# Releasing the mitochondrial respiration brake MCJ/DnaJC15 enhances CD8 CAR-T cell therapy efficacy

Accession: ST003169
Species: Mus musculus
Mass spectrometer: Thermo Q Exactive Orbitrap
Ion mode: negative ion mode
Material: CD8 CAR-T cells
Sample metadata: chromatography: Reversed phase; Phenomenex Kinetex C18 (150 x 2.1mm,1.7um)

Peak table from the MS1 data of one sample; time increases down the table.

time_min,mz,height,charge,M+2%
2.02,313.202,2.0e5,-,-
2.02,960.545,2.0e5,-,-
2.02,748.404,1.9e5,-,-
2.02,684.373,1.5e5,-,-
2.02,169.051,1.5e5,-,-
2.02,858.513,1.4e5,-,-
2.02,720.373,1.4e5,-,-
2.02,391.234,1.2e5,-,-
2.02,758.425,1.1e5,-,-
2.02,793.486,1.1e5,-,-
2.02,321.211,5.7e5,-,-
2.02,236.105,4.7e5,-,-
2.02,287.186,3.7e5,-,-
2.02,165.056,3.0e5,-,-
2.02,425.258,2.4e5,-,-
2.02,524.299,1.3e5,-,-
2.02,947.533,1.1e5,-,-
2.02,433.244,9.9e4,-,-
2.03,263.129,4.3e5,-,-
2.03,666.399,3.3e5,-,-
2.03,415.234,3.1e5,-,-
2.03,679.403,2.4e5,-,-
2.03,902.540,2.4e5,-,-
2.03,508.268,2.1e5,-,-
2.03,594.342,1.6e5,-,-
2.03,738.420,1.3e5,-,-
2.03,471.260,1.3e5,-,-
2.03,339.181,1.2e5,-,-
2.03,802.451,1.1e5,-,-
2.03,389.325,9.7e4,-,-
2.03,622.336,4.2e5,-,-
2.03,698.361,3.7e5,-,-
2.03,564.331,3.5e5,1,-
2.03,759.501,3.4e5,-,-
2.03,706.394,3.2e5,-,-
2.03,401.302,3.0e5,-,-
2.03,734.425,2.5e5,-,-
2.03,634.336,2.3e5,-,-
2.03,888.524,2.1e5,-,-
2.03,678.363,1.9e5,-,-
2.03,723.373,1.7e5,-,-
2.03,806.446,1.5e5,-,-
2.03,181.123,1.4e5,-,-
2.03,70.930,1.3e5,-,-
2.03,413.218,1.2e5,-,-
2.03,584.384,1.2e5,-,-
2.03,78.269,1.1e5,-,-
2.03,844.534,1.0e5,-,-
2.03,513.310,1.0e5,-,-
2.04,329.085,3.7e5,-,-
2.04,291.160,3.4e5,-,-
2.04,609.324,3.1e5,-,-
2.04,578.347,3.1e5,-,-
2.04,395.247,3.0e5,-,-
2.04,297.047,3.0e5,-,-
2.04,696.410,3.0e5,-,-
2.04,762.420,2.5e5,-,-
2.04,692.379,2.4e5,-,-
2.04,461.239,2.4e5,-,-
2.04,622.373,2.2e5,-,-
2.04,387.287,2.2e5,-,-
2.04,367.161,2.1e5,-,-
2.04,439.274,2.1e5,-,-
2.04,662.368,1.9e5,-,-
2.04,341.233,1.6e5,-,-
2.04,751.368,1.6e5,-,-
2.04,576.331,1.6e5,-,-
2.04,725.388,1.5e5,-,-
2.04,430.182,1.4e5,-,-
2.04,646.373,1.3e5,-,-
2.04,654.362,1.3e5,-,-
2.04,694.430,1.1e5,-,-
2.04,744.409,9.9e4,-,-
2.04,235.170,3.7e5,-,-
2.04,269.176,3.5e5,-,-
2.04,625.356,3.5e5,-,-
2.04,251.129,3.2e5,-,-
2.04,325.202,2.8e5,-,-
2.04,680.415,2.6e5,1,-
2.04,419.229,2.5e5,-,-
2.04,722.425,2.2e5,-,-
2.04,698.388,2.0e5,-,-
2.04,944.550,1.5e5,-,-
2.04,297.244,1.4e5,-,-
2.04,748.440,1.3e5,-,-
2.04,295.183,1.2e5,-,-
2.04,961.549,1.1e5,-,-
2.05,343.213,4.4e5,-,-
2.05,267.160,3.0e5,-,-
2.05,709.413,2.6e5,-,-
2.05,946.530,2.5e5,-,-
2.05,311.117,2.4e5,-,-
2.05,407.192,2.2e5,-,-
2.05,918.535,2.1e5,1,-
2.05,750.420,1.9e5,-,-
2.05,604.362,1.8e5,-,-
2.05,732.409,1.7e5,-,-
2.05,903.543,1.6e5,-,-
2.05,623.340,1.6e5,-,-
2.05,830.519,1.5e5,-,-
